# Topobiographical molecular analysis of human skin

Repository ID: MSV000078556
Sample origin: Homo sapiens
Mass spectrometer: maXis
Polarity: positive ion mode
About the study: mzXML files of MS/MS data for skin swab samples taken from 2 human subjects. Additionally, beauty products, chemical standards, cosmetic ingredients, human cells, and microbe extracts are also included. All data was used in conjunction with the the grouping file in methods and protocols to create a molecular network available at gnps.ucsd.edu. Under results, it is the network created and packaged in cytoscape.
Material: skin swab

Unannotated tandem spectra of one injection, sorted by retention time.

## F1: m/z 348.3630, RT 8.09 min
**short** 108.0724 173.1358 151.0944 97.1033 225.2634 333.3299 109.0980 153.1616 154.0981 125.1311 169.1951 323.0701 331.3635 270.2843
**medium** 332.3215
**tall** 107.0701 331.3223

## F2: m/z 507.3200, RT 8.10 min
**short** 407.3716 405.3586 429.3491 240.2476 255.1436 135.1175 163.1493 105.0677 181.1266 295.2330 411.4670 406.3570 139.1077 191.0441 208.1407 427.2598 131.0851 142.1113 283.2166 315.8033 428.3948 487.3905 496.5587 119.0854 223.1335 229.2755 470.3878 485.7853 147.1153 259.1384 264.9185 227.1786 438.3426
**medium** 428.3439 505.3508
**tall** 427.3398

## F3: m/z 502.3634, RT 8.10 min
**short** 227.1250 461.3339 500.3770 466.3690 282.1669 151.0968 287.1819 178.0970 131.0874 144.0806 177.1168 423.2050 228.1325 246.2196 487.3949 191.1107 210.1217 301.2105 339.2563 423.3765 459.1537 134.0956 137.1286 193.1108 215.0993 337.0955
**medium** 406.3586 459.3270 195.1226 460.3212 407.3640 209.1172 499.3773 465.3568 422.3845
**tall** 405.3590

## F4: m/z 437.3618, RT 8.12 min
**medium** 131.0867 212.8599 353.2514 117.0707 204.1852 378.3296 135.0782 135.1175 211.1490 237.1635 245.1912 130.0880 160.0809 171.1183 187.0993 205.1605 221.1439 228.1536 230.1071 240.1582 252.1517 309.2188 421.3529 106.0379 159.1161 173.0914
**tall** 145.1013 133.1008 419.3776 195.1181 183.0825 187.1482 107.0847 170.1109 227.1387 199.1079

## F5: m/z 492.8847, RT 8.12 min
**medium** 490.3874 231.1989 482.8691 214.1540 295.2023 381.2278 186.1378 117.0898 298.7433 147.0671 269.7231 330.2418 485.3508 237.1145 323.1738 272.2010 301.2141 428.3167 158.1248 197.1322 272.7026 359.2481 365.1319 443.9740 483.3675
**tall** 484.3505 481.8720 482.3695 173.1537 115.1127

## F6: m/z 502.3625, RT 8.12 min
**short** 467.3650 209.1402 423.3155 299.2573 301.2106 432.2533 136.0830 163.1443 239.2409 127.0713 167.1839 257.0591 422.3799 150.1038 155.0398 210.1333 343.3298 427.3459 486.4166
**medium** 499.3651 195.1243 406.3583 209.1151 483.3651 465.3510 459.3302 460.3206 484.3738 121.1008 227.1242 149.0978 167.1042 500.3829 191.1060 151.1017
**tall** 405.3579

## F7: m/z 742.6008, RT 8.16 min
**medium** 175.1335 337.1026 173.1530 579.5323 722.5632 560.4980 722.5463 327.7755 365.1311 740.5801 347.2901 491.4280 269.7131 281.2591 278.2396 338.0963 133.0844 235.1529 293.2155 487.3332 726.5566 234.1783 272.2039 297.3067 299.2330 385.8064 122.0960 129.1121 209.1141 330.7338 520.3355 709.4333 119.0862
**tall** 311.2936 214.1548 231.1991

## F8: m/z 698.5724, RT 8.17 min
**short** 244.1617 355.2766 395.3625 97.0994 98.1090 663.4620 303.1944 447.3021 447.8026 688.4716 110.1074 159.1163 187.1237 265.2421 294.9460 313.3036 355.3066 443.2619 495.3615 513.2667 151.0747 215.1401 309.2726 335.0870 341.3321 343.2228 695.4784
**medium** 312.2975 105.0350 603.4490 683.5324 681.5091 415.2261 682.5242 696.9874
**tall** 311.2948

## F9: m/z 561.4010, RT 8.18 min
**medium** 249.1026 559.4820
**tall** 559.3801 332.2397 408.3834 147.0477 313.2701 541.4904 125.0955 283.1496 191.0743 196.1396 242.0135 544.3812 215.0293 263.1577 126.0982 337.1064 411.1645 235.1835 253.2131 354.1861 427.3665 543.4445 233.2270 421.2520

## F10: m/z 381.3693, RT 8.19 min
**medium** 261.2574 193.1984 219.2115 105.0694 115.0541 151.1448 273.2545 117.0689 173.1332 255.2132 91.0546 109.1014 135.1162 146.1057 177.1590 131.0844 157.1014 262.2612 301.2899 107.0847 160.1186 161.1299 165.1617 175.1456 276.2733 111.1169 137.1342 125.1345 141.1672 163.1417
**tall** 145.1011 133.1003 199.1501 159.1164 275.2745 283.2422

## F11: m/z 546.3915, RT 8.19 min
**short** 133.0856 467.4120 468.4192 146.0946 239.1486 451.3921 543.4011 177.1669 177.1140 241.2070 397.3259 529.3911 453.3780 240.1613 301.7180 528.9932 217.1952 329.9788 365.3143 383.3297 484.2966 529.3557 125.0577 149.0946 233.1937 273.1756 372.2824 471.3804 531.4196 543.5143 164.1183 177.0902
**medium** 466.4083 450.3847 113.0582
**tall** 449.3846

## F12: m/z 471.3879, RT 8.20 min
**medium** 437.3486 451.3579
**tall** 468.4200 175.0140 469.4244 119.0810 153.0863 284.1073 111.1196 181.1212 353.2215 454.3776 137.1333 457.3491 109.1021 198.1188 199.1444 211.1301 411.3208 221.1482 243.2058 331.2151 416.2438 469.3424
